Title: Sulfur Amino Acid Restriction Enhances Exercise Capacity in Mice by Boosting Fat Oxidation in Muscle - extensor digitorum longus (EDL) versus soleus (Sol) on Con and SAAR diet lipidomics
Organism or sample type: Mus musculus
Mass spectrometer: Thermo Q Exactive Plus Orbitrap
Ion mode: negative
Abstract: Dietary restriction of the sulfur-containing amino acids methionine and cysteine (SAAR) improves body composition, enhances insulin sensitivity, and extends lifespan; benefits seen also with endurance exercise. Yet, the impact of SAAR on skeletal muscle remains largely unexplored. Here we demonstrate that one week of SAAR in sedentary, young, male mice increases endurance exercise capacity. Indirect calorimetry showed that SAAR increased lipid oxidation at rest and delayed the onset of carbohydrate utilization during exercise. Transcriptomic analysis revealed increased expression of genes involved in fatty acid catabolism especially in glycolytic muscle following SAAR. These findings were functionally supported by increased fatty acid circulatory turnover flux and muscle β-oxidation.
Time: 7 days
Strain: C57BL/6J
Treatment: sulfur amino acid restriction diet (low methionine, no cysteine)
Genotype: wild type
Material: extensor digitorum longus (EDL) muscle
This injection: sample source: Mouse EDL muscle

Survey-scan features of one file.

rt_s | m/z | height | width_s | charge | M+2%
720 | 349.241 | 2.5e5 | 8 | - | -
720 | 397.369 | 2.4e5 | 12 | - | -
720 | 701.499 | 1.8e5 | 11 | - | -
720 | 635.525 | 1.6e5 | 11 | - | -
721 | 279.163 | 1.2e6 | 8 | - | -
721 | 388.272 | 1.1e6 | 10 | - | -
721 | 931.592 | 8.4e5 | 6 | 1 | -
721 | 250.054 | 8.0e5 | 7 | - | -
721 | 282.809 | 7.4e5 | 10 | - | -
721 | 653.534 | 7.4e5 | 7 | - | -
721 | 753.523 | 7.2e5 | 18 | 1 | -
721 | 581.514 | 6.8e5 | 12 | - | -
721 | 341.109 | 4.7e5 | 43 | - | -
721 | 960.561 | 4.7e5 | 8 | - | -
721 | 706.277 | 4.7e5 | 6 | - | -
721 | 236.105 | 4.6e5 | 11 | - | -
721 | 579.535 | 4.2e5 | 11 | - | -
721 | 967.878 | 3.6e5 | 14 | - | -
721 | 285.206 | 2.7e5 | 18 | - | -
721 | 323.190 | 2.6e5 | 6 | - | -
721 | 747.649 | 2.5e5 | 8 | - | -
721 | 609.546 | 2.4e5 | 26 | - | -
721 | 699.574 | 2.3e5 | 11 | - | -
721 | 423.259 | 1.9e5 | 10 | - | -
721 | 695.582 | 1.7e5 | 14 | - | -
721 | 431.227 | 1.6e5 | 12 | - | -
722 | 448.099 | 9.9e5 | 18 | - | -
722 | 383.316 | 9.0e5 | 8 | - | -
722 | 512.244 | 8.9e5 | 12 | - | -
722 | 477.430 | 8.7e5 | 11 | - | -
722 | 613.539 | 7.9e5 | 10 | 1 | -
722 | 567.972 | 6.9e5 | 10 | - | -
722 | 655.421 | 6.7e5 | 18 | - | -
722 | 567.112 | 6.6e5 | 7 | - | -
722 | 563.504 | 6.2e5 | 14 | 1 | -
722 | 739.406 | 6.2e5 | 14 | 1 | -
722 | 395.244 | 5.8e5 | 12 | - | -
722 | 762.634 | 5.4e5 | 14 | - | -
722 | 621.546 | 5.4e5 | 10 | - | -
722 | 595.530 | 5.1e5 | 17 | 1 | -
722 | 457.368 | 4.7e5 | 10 | - | -
722 | 416.285 | 4.5e5 | 8 | - | -
722 | 269.212 | 4.4e5 | 116 | - | -
722 | 309.101 | 4.4e5 | 18 | - | -
722 | 417.280 | 4.3e5 | 7 | - | -
722 | 337.205 | 2.4e5 | 8 | - | -
722 | 411.383 | 2.1e5 | 14 | - | -
722 | 201.113 | 1.9e5 | 10 | - | -
724 | 741.663 | 7.3e5 | 17 | - | -
724 | 349.273 | 5.8e5 | 12 | - | -
724 | 717.297 | 4.7e5 | 8 | - | -
724 | 956.543 | 3.5e5 | 12 | - | -
724 | 381.229 | 2.5e5 | 29 | - | -
725 | 565.519 | 6.0e5 | 12 | - | -
725 | 447.105 | 5.9e5 | 7 | - | -
725 | 509.494 | 5.4e5 | 10 | - | -
725 | 283.724 | 4.5e5 | 14 | - | -
725 | 346.283 | 4.4e5 | 15 | - | -
725 | 455.352 | 4.1e5 | 6 | - | -
725 | 747.511 | 4.0e5 | 18 | - | -
725 | 673.527 | 3.5e5 | 11 | - | -
725 | 465.307 | 3.5e5 | 119 | - | -
725 | 409.369 | 3.3e5 | 12 | - | -
725 | 423.384 | 3.3e5 | 25 | - | -
725 | 294.179 | 2.9e5 | 27 | - | -
725 | 395.353 | 1.2e5 | 27 | - | -
727 | 978.777 | 5.1e5 | 17 | - | -
727 | 965.758 | 4.2e5 | 8 | 1 | -
727 | 219.891 | 3.3e5 | 19 | - | -
727 | 245.102 | 2.2e5 | 17 | - | -
728 | 656.424 | 2.3e5 | 18 | - | -
728 | 961.767 | 1.9e5 | 7 | - | -
728 | 939.849 | 1.8e5 | 15 | - | -
729 | 273.135 | 8.4e5 | 33 | 1 | -
729 | 505.463 | 3.7e5 | 28 | - | -
729 | 615.442 | 3.0e5 | 15 | 1 | -
729 | 463.344 | 2.5e5 | 10 | - | -
729 | 710.266 | 1.6e5 | 11 | - | -
729 | 611.526 | 1.4e5 | 10 | - | -
729 | 478.253 | 1.4e5 | 56 | - | -
729 | 351.327 | 1.3e5 | 45 | - | -
729 | 737.284 | 1.2e5 | 10 | - | -
731 | 451.343 | 6.3e5 | 11 | 1 | -
731 | 806.498 | 5.8e5 | 21 | 1 | 22
731 | 370.305 | 3.6e5 | 19 | - | -
731 | 596.568 | 3.0e5 | 7 | - | -
731 | 595.567 | 2.7e5 | 8 | - | -
731 | 368.241 | 2.6e5 | 10 | - | -
731 | 907.534 | 2.3e5 | 13 | 1 | -
731 | 919.881 | 2.1e5 | 6 | - | -
731 | 651.557 | 2.1e5 | 24 | - | -
731 | 525.249 | 2.1e5 | 68 | - | -
731 | 769.502 | 1.7e5 | 8 | - | -
731 | 688.268 | 1.7e5 | 8 | - | -
731 | 621.372 | 1.7e5 | 10 | - | -
731 | 924.597 | 1.6e5 | 25 | - | -
731 | 499.363 | 1.4e5 | 13 | - | -
732 | 494.400 | 1.1e6 | 11 | 1 | -
732 | 698.606 | 1.1e6 | 13 | 1 | -
732 | 671.586 | 1.0e6 | 14 | 1 | 40
732 | 597.564 | 8.6e5 | 11 | 1 | -
732 | 883.533 | 8.3e5 | 35 | 1 | -
732 | 734.310 | 6.9e5 | 13 | 1 | -
732 | 791.507 | 5.4e5 | 18 | 1 | 49
732 | 859.534 | 2.3e5 | 17 | - | -
732 | 557.397 | 2.2e5 | 8 | - | -
732 | 858.529 | 2.0e5 | 21 | - | -
732 | 582.417 | 2.0e5 | 8 | - | -
732 | 530.376 | 1.8e5 | 10 | - | -
732 | 645.412 | 1.7e5 | 8 | - | -
732 | 377.086 | 1.3e5 | 39 | - | -
732 | 894.529 | 1.2e5 | 18 | - | -
732 | 517.389 | 1.1e5 | 7 | - | -
732 | 647.433 | 1.1e5 | 8 | - | -
733 | 805.522 | 6.8e5 | 22 | - | -
733 | 295.264 | 3.9e5 | 13 | 1 | -
733 | 904.571 | 3.1e5 | 17 | - | -
733 | 750.305 | 2.8e5 | 13 | 1 | -
733 | 393.299 | 2.2e5 | 10 | - | -
733 | 484.343 | 1.7e5 | 8 | 1 | -
733 | 421.330 | 1.5e5 | 17 | - | -
733 | 391.284 | 1.3e5 | 14 | - | -
735 | 433.296 | 1.2e5 | 7 | - | -
736 | 413.217 | 2.6e5 | 15 | 1 | -
736 | 359.296 | 2.0e5 | 21 | - | -
736 | 700.611 | 1.5e5 | 18 | - | -
736 | 418.302 | 1.3e5 | 20 | - | -
736 | 351.266 | 1.2e5 | 7 | - | -
738 | 804.519 | 1.2e6 | 17 | - | -
738 | 790.503 | 1.1e6 | 24 | - | -
738 | 787.533 | 9.8e5 | 41 | - | -
738 | 732.294 | 8.6e5 | 11 | 1 | -
738 | 372.317 | 6.7e5 | 13 | - | -
738 | 951.524 | 4.0e5 | 11 | 1 | 43
738 | 375.289 | 3.5e5 | 11 | 1 | -
738 | 263.950 | 2.9e5 | 24 | - | -
738 | 427.246 | 2.8e5 | 11 | 1 | 47
738 | 600.485 | 2.6e5 | 11 | - | -
738 | 374.293 | 2.0e5 | 10 | - | -
738 | 454.265 | 1.9e5 | 11 | - | -
738 | 905.575 | 1.9e5 | 18 | 1 | -
738 | 496.312 | 1.8e5 | 14 | - | -
738 | 613.499 | 1.7e5 | 11 | - | -
738 | 469.294 | 1.5e5 | 11 | - | -
738 | 890.555 | 1.5e5 | 22 | - | -
738 | 387.309 | 1.5e5 | 11 | - | -
738 | 627.573 | 1.5e5 | 6 | - | -
738 | 265.947 | 1.4e5 | 15 | - | -
738 | 913.584 | 1.3e5 | 7 | - | -
738 | 506.466 | 1.3e5 | 20 | - | -
738 | 954.494 | 1.3e5 | 8 | - | -
738 | 361.311 | 1.2e5 | 42 | - | -
739 | 640.516 | 2.9e5 | 14 | 1 | -
739 | 795.593 | 2.5e5 | 22 | 1 | -
739 | 369.210 | 1.8e5 | 13 | - | -
739 | 419.296 | 1.7e5 | 14 | 1 | -
739 | 967.757 | 1.5e5 | 10 | 1 | -
739 | 735.269 | 1.3e5 | 8 | - | -
739 | 868.533 | 1.2e5 | 21 | - | -
739 | 921.734 | 1.2e5 | 8 | - | -
739 | 981.770 | 1.2e5 | 10 | - | -
739 | 666.281 | 1.1e5 | 18 | - | -
740 | 773.534 | 7.5e5 | 15 | 1 | 17
740 | 570.474 | 7.1e5 | 10 | 1 | -
740 | 543.455 | 6.7e5 | 11 | 1 | 29
740 | 577.520 | 6.3e5 | 17 | 1 | -
740 | 639.262 | 1.9e5 | 21 | 1 | 64
742 | 446.328 | 1.5e5 | 11 | - | -
742 | 589.482 | 1.3e5 | 11 | - | -
742 | 618.190 | 1.2e5 | 7 | - | -
743 | 484.306 | 6.0e5 | 10 | 1 | -
743 | 810.528 | 3.9e5 | 21 | 1 | -
743 | 503.432 | 1.6e5 | 42 | - | -
743 | 523.509 | 1.6e5 | 15 | 1 | -
743 | 499.380 | 1.5e5 | 47 | - | -
743 | 257.240 | 1.2e5 | 53 | - | -
743 | 780.518 | 1.2e5 | 34 | - | -
745 | 446.364 | 1.1e6 | 10 | 1 | -
745 | 759.569 | 9.7e5 | 22 | 1 | 11
745 | 383.317 | 8.7e5 | 14 | 1 | -
745 | 832.513 | 7.0e5 | 25 | 1 | -
745 | 896.567 | 4.0e5 | 11 | 1 | -
745 | 422.320 | 3.3e5 | 10 | 1 | 26
745 | 464.294 | 1.9e5 | 8 | - | -
745 | 670.614 | 1.4e5 | 8 | 1 | -
746 | 747.567 | 7.2e5 | 18 | 1 | 10
746 | 882.529 | 6.7e5 | 18 | - | -
746 | 816.519 | 6.4e5 | 15 | 1 | -
746 | 771.518 | 5.0e5 | 17 | 1 | -
746 | 241.217 | 2.7e5 | 97 | - | -
746 | 796.516 | 2.3e5 | 14 | 1 | -
746 | 795.519 | 2.1e5 | 14 | - | -
748 | 417.301 | 4.2e5 | 11 | - | -
748 | 940.547 | 3.7e5 | 15 | 1 | 65
748 | 605.377 | 3.0e5 | 11 | 1 | -
748 | 688.491 | 1.5e5 | 15 | - | -
748 | 926.534 | 1.4e5 | 17 | - | -
748 | 521.374 | 1.3e5 | 8 | - | -
748 | 517.389 | 1.2e5 | 15 | - | -
749 | 721.503 | 9.0e5 | 17 | 1 | -
